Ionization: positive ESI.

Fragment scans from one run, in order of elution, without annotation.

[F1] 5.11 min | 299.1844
mass/charge	I
111.108	8
112.124	8
113.095	10
177.116	10
201.107	8
240.059	7
273.283	8
280.136	11
281.208	15
299.184	100

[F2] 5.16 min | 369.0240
mass/charge	I
158.013	48
174.060	52
247.918	65
263.957	46
291.222	46
294.950	90
305.031	46
337.998	46
348.739	100
349.005	86

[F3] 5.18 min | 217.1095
mass/charge	I
133.931	62
134.046	70
145.053	100
146.996	73
157.070	89
167.088	76
175.999	97
186.112	78
200.120	70
201.122	86

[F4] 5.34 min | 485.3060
mass/charge	I
102.092	8
114.094	7
197.055	7
279.243	6
358.195	7
385.223	9
403.086	7
408.191	11
479.242	8
485.306	100

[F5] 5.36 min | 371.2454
mass/charge	I
127.112	39
171.101	58
297.992	75
313.949	47
328.995	47
349.006	80
350.002	37
358.011	83
359.998	53
371.240	100

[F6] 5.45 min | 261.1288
mass/charge	I
177.147	100
191.118	69
196.094	100
199.159	72
219.007	72
237.040	75
242.083	50
247.087	78
255.059	56

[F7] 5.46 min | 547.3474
mass/charge	I
171.123	10
214.062	12
252.169	10
370.041	11
460.158	10
474.266	11
494.016	10
544.332	11
545.340	15
547.346	100

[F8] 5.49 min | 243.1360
mass/charge	I
111.114	4
116.985	6
145.101	5
166.132	5
197.169	4
199.172	4
201.118	6
210.135	6
218.063	7
243.137	100

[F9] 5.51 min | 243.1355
mass/charge	I
85.098	6
108.086	6
133.102	6
158.013	6
165.011	7
185.984	5
188.077	6
207.926	7
237.041	8
243.137	100

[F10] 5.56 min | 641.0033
mass/charge	I
196.178	72
415.240	74
475.503	79
496.061	77
560.012	85
572.201	100
587.391	82
597.023	85
639.362	77
641.006	79

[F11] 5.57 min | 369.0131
mass/charge	I
124.001	67
169.959	73
249.903	64
285.948	78
297.991	76
313.941	69
348.737	67
349.011	100
357.200	71
367.209	87

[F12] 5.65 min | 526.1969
mass/charge	I
105.030	16
115.055	7
238.123	53
260.105	10
282.079	7
292.095	100
293.096	17
301.101	8
459.711	8
480.511	6

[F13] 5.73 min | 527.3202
mass/charge	I
89.059	6
127.034	5
131.071	4
280.072	7
292.094	5
345.177	5
449.182	6
482.017	6
496.015	5
527.323	100

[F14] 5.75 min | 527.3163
mass/charge	I
177.057	8
211.109	7
213.017	8
245.065	11
259.958	9
411.436	9
425.735	8
470.243	7
525.345	12
527.323	100

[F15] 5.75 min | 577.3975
mass/charge	I
215.122	9
260.088	11
337.204	10
339.215	10
375.113	10
429.016	8
502.478	11
544.297	12
568.361	9
577.398	100

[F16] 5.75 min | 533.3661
mass/charge	I
219.105	8
241.056	10
311.253	9
344.166	9
402.471	10
419.197	9
449.347	11
502.109	10
511.902	9
533.368	100

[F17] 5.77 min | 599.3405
mass/charge	I
141.032	5
210.890	5
269.187	7
299.073	6
317.082	5
389.014	5
485.296	12
523.267	5
596.004	8
599.338	100

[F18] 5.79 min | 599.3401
mass/charge	I
189.157	6
219.107	6
273.260	6
322.204	6
323.264	6
485.314	7
555.354	8
579.393	6
597.261	11
599.344	100

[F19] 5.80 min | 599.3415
mass/charge	I
276.156	6
292.931	6
299.075	8
485.321	8
494.915	6
529.224	6
538.954	6
596.315	6
597.324	6
599.341	100

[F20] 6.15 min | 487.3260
mass/charge	I
153.103	3
163.103	4
281.114	3
466.173	3
480.233	3
485.286	10
485.321	5
485.347	4
485.782	6
487.322	100

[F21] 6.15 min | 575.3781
mass/charge	I
121.103	3
207.061	2
470.428	3
549.231	3
555.400	2
572.037	3
573.333	6
573.385	4
573.849	4
575.380	100

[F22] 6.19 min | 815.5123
mass/charge	I
109.103	6
399.264	8
401.002	6
404.111	6
435.122	7
462.207	8
493.138	10
607.068	10
799.208	7
815.510	100

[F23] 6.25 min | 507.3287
mass/charge	I
117.998	5
153.030	5
346.072	5
355.157	6
374.949	5
410.874	5
465.138	5
487.716	6
505.308	7
507.325	100

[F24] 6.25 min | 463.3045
mass/charge	I
127.038	11
182.061	8
225.086	7
233.077	10
259.062	9
337.159	10
365.376	7
375.218	10
377.219	8
463.307	100

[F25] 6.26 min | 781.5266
mass/charge	I
90.061	4
199.065	4
270.149	3
291.101	4
314.142	5
465.168	4
644.015	4
779.513	5
779.576	3
781.534	100

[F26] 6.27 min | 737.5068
mass/charge	I
290.039	3
481.330	3
496.789	3
553.311	3
569.296	3
721.852	3
734.953	3
735.399	4
735.463	4
737.505	100

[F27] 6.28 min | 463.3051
mass/charge	I
111.043	4
144.076	5
312.138	4
394.202	4
396.201	3
403.175	4
419.178	3
443.340	4
461.281	5
463.305	100

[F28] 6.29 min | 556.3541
mass/charge	I
89.060	6
102.069	6
133.083	4
199.127	3
371.229	3
465.272	3
505.308	4
553.353	7
553.872	6
556.353	100

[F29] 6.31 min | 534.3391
mass/charge	I
133.087	3
145.056	3
205.074	4
439.250	4
523.855	5
530.785	3
531.386	18
531.856	4
532.390	7
534.339	100

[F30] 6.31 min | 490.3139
mass/charge	I
80.053	2
89.059	10
133.084	8
177.114	4
487.311	8
487.359	7
487.810	5
488.306	5
488.343	4
490.312	100
